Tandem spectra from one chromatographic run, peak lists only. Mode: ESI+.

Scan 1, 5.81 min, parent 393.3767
strong (>30%): 320.291 393.382
medium (5-30%): 98.022 216.011 236.096 287.147 321.296 322.300 379.300
weak (<5%): 217.072 219.027 274.216 320.338

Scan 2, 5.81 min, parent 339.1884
strong (>30%): 165.090 167.039 169.880 255.071 255.207 265.804 275.236 285.231 297.211 303.268 305.260 314.128 337.109

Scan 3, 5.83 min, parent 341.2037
strong (>30%): 341.207
weak (<5%): 93.068 125.015 148.993 159.099 163.113 207.152 219.059 221.094 224.804 240.226 255.217 263.277 278.204 298.203 323.204 339.208 339.348

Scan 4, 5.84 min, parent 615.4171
strong (>30%): 297.199 341.207
medium (5-30%): 298.203 342.206 382.236
weak (<5%): 319.218 343.212

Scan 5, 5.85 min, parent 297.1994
strong (>30%): 85.098 105.069 106.847 123.115 157.102 159.113 175.118 215.095 260.055 275.264

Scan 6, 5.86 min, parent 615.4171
strong (>30%): 135.114 178.116 260.061 281.167 293.206 297.206 319.230 321.223 324.197 341.216 342.208 413.242 497.332 560.154 575.068 596.436 612.819 613.284

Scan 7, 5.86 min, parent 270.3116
strong (>30%): 139.172 154.994 191.091 207.047 217.193 250.150
medium (5-30%): 252.199

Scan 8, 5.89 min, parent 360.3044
strong (>30%): 226.215
medium (5-30%): 227.219
weak (<5%): 321.241

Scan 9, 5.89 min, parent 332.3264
strong (>30%): 119.087 330.335 332.329
medium (5-30%): 136.115 152.937 173.092 176.984 187.109 205.113 223.058 238.250 270.234 271.200 273.126 280.055 287.199 298.193 307.127

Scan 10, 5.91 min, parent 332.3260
strong (>30%): 119.085 332.328
medium (5-30%): 212.235 213.239 330.334
weak (<5%): 120.088 136.111 157.977 164.144 165.148 174.126 187.956 210.865 245.221 271.997 288.182 314.285 316.230

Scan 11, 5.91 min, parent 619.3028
strong (>30%): 619.309
medium (5-30%): 499.359 560.408
weak (<5%): 201.111 219.133 222.957 277.100 284.256 287.150 319.219 323.197 500.346 539.417 539.993 616.401 617.301 617.369 617.428

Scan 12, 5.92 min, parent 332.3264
strong (>30%): 119.084 332.331
medium (5-30%): 212.238
weak (<5%): 91.052 115.052 120.093 151.095 164.145 197.229 213.123 213.244 214.039 239.248 240.079 255.867 292.112 295.188 330.332

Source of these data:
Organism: Homo sapiens
MS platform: maXis
Preparation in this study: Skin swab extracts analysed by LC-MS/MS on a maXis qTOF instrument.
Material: skin swab extract
Title: skin swabs
